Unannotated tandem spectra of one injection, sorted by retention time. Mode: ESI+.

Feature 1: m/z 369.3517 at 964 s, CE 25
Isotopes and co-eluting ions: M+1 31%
81.0706 13
95.0860 16
97.1017 8
109.1018 11
119.0858 6
123.1172 8
135.1172 20
147.1172 22
149.1330 11
161.1328 32
163.1483 9
175.1484 8
193.1952 6
203.1803 10
212.8904 6
215.1795 7
229.1963 11
243.2106 7
259.2410 7
273.8629 5
369.3509 100

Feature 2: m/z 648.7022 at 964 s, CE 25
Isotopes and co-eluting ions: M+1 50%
85.1019 23
182.8062 3
284.2948 100
354.3776 4
648.7014 7

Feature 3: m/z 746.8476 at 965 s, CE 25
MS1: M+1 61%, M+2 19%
82.9835 5
89.0608 2
126.0379 1
184.0742 4
494.4154 1
565.7368 1
746.8480 100

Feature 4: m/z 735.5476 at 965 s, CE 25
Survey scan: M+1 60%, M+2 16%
184.0739 93
212.9469 93
360.7535 89
395.1360 92
660.5414 100

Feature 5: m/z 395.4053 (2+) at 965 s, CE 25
97.4793 8
97.4852 8
152.6962 4
168.2001 4
220.6548 5
308.3285 4
337.8501 6
386.8919 90
387.3936 24
395.4056 100
512.8174 4
565.6418 5

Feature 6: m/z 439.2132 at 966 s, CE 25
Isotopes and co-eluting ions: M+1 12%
81.9741 4
88.1128 37
102.1283 100
321.9083 5

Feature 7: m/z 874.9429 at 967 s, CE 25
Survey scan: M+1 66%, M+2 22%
184.0741 3
353.3529 22
548.6132 91
575.5003 5
874.9424 100

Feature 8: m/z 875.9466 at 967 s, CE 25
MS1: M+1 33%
105.8607 5
182.1846 5
248.8851 4
353.3514 13
354.3552 12
368.1284 5
394.7095 4
539.6780 4
548.6143 38
549.6174 70
579.2422 9
875.9452 100

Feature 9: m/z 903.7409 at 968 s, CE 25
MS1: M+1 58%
81.0395 2
95.0862 2
121.1017 2
184.0732 3
553.0456 2
565.7741 2
597.4890 2
599.5057 4
621.4888 4
625.5195 3
647.4990 5
675.5391 3
903.7415 100

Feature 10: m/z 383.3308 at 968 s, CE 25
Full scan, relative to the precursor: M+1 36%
81.0223 3
81.0706 10
82.9835 4
109.1015 4
168.0115 4
176.1245 4
180.1494 4
213.9471 4
383.3301 100

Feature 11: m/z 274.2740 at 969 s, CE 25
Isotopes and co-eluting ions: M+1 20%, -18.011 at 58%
256.2628 2
274.2740 100

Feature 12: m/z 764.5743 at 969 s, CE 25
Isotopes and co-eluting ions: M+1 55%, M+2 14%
102.1283 100

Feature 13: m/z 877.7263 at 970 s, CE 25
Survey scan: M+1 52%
101.0954 3
109.1012 2
551.0540 3
573.4855 3
579.2056 8
595.4669 5
599.5057 3
621.4884 6
655.1986 3
877.7250 100

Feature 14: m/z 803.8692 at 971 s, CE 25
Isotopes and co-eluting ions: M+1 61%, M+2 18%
282.2793 27
522.5978 21
803.8694 100

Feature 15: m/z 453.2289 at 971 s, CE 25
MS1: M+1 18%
97.4837 16
102.1283 100

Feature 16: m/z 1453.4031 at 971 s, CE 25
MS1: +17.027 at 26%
213.9278 24
231.1025 24
271.9607 23
274.9688 100
296.3405 24
309.8983 22
567.0928 24
577.5173 53
591.0162 23
603.5337 44

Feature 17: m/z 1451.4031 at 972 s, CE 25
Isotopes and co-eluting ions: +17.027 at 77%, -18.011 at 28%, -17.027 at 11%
128.9235 46
143.1479 48
274.9688 70
278.9414 100
296.9512 59
297.9436 53
577.5203 73
701.3354 53
874.4589 74
889.8031 81
1143.5887 56
1188.8241 57

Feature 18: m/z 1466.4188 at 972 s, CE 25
76.7443 59
78.1289 54
79.9357 51
97.4814 100
579.2538 84
934.5109 56

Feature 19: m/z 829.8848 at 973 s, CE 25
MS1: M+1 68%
308.2948 28
522.5975 22
570.5460 1
829.8846 100

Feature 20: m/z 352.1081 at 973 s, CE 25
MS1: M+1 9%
102.1282 100
149.8139 3
203.0915 4
219.8359 4
267.0463 3
274.1981 4
343.2369 4

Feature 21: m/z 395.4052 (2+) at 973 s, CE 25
76.5947 5
97.4826 11
228.6489 5
276.0640 6
316.1751 6
386.8921 100
387.3930 15
395.4051 90
465.2477 6

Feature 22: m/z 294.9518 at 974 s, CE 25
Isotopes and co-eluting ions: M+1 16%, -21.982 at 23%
90.9771 22
102.0128 17
164.9203 22
277.2165 40
292.0770 15
294.9521 100

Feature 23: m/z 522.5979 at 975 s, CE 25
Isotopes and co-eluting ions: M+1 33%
91.2396 2
97.4802 8
129.7121 2
328.3636 2
439.7320 3
522.5977 100

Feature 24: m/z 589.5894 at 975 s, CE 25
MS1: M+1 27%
145.1055 3
408.4063 3
451.8567 3
589.5900 100

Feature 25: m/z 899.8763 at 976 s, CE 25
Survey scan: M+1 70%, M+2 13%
88.1127 100
578.5234 4

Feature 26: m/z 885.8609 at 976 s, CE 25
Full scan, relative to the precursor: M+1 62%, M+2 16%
75.1002 57
80.9485 100
178.1472 47

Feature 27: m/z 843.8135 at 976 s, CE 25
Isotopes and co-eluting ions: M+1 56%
356.7608 18
523.4694 30
570.5490 100
618.7281 19

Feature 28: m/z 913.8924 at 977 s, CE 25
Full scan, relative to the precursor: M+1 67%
85.1019 8
102.1283 100

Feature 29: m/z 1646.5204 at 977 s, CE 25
92.7510 5
92.8624 5
545.4540 4
570.5476 9
571.5520 5
592.5297 15
593.5329 8
834.7543 99
835.7578 100

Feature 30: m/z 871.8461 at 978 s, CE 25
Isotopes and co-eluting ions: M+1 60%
97.4831 100
134.6522 18
149.9311 21
500.0513 24
802.0714 22

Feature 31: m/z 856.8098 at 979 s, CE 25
83.0862 77
125.1171 88
312.3239 100
409.5034 97

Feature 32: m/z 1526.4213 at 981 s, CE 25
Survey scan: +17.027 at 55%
97.4805 100
100.2110 23
140.9146 21
200.6973 20
202.6690 19
220.8913 22
490.7175 22
501.9340 29
531.6367 23
597.4878 22
665.6729 24
682.5403 25
713.5223 24
1093.1611 25
1164.4069 24

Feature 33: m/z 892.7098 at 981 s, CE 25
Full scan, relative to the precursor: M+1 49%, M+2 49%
80.9486 100
88.1128 54
125.1594 4
538.3865 5
570.5511 5
592.5300 6
607.0335 5
834.6072 7
834.7534 60

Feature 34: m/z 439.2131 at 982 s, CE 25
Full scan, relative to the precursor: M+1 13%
77.8832 4
88.1126 38
102.1283 100
411.9122 5

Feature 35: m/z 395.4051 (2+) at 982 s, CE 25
86.9887 5
89.8468 6
97.4838 28
97.6544 5
147.9312 6
190.3534 6
194.6751 6
320.0887 6
337.8511 10
386.8928 100
387.3958 27
390.4769 6
395.4057 83
548.6069 7
649.9761 6

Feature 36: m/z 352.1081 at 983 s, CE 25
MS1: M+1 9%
102.1283 100

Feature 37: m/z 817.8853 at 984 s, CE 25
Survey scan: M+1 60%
90.8759 6
208.1411 4
271.2845 4
296.2959 19
430.8560 4
522.5987 18
523.5683 4
817.8781 100

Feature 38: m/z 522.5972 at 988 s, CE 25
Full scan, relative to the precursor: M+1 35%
367.6556 2
376.1674 2
522.5981 100

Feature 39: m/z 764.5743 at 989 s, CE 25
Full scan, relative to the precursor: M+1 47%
102.1283 100

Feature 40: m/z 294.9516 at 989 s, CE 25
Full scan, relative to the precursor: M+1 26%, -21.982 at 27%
90.9774 25
191.1067 24
277.2152 24
294.9517 100

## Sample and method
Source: Homo sapiens
MS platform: Thermo Q Exactive Orbitrap
This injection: blank injection
Extract: methanol-chloroform lipid extraction
Genotype: control shRNA (shNC)
Material: renal cancer cells
Strain: RCC4
Method: positive ion mode
Medium: DMEM with 10% fetal bovine serum
Project: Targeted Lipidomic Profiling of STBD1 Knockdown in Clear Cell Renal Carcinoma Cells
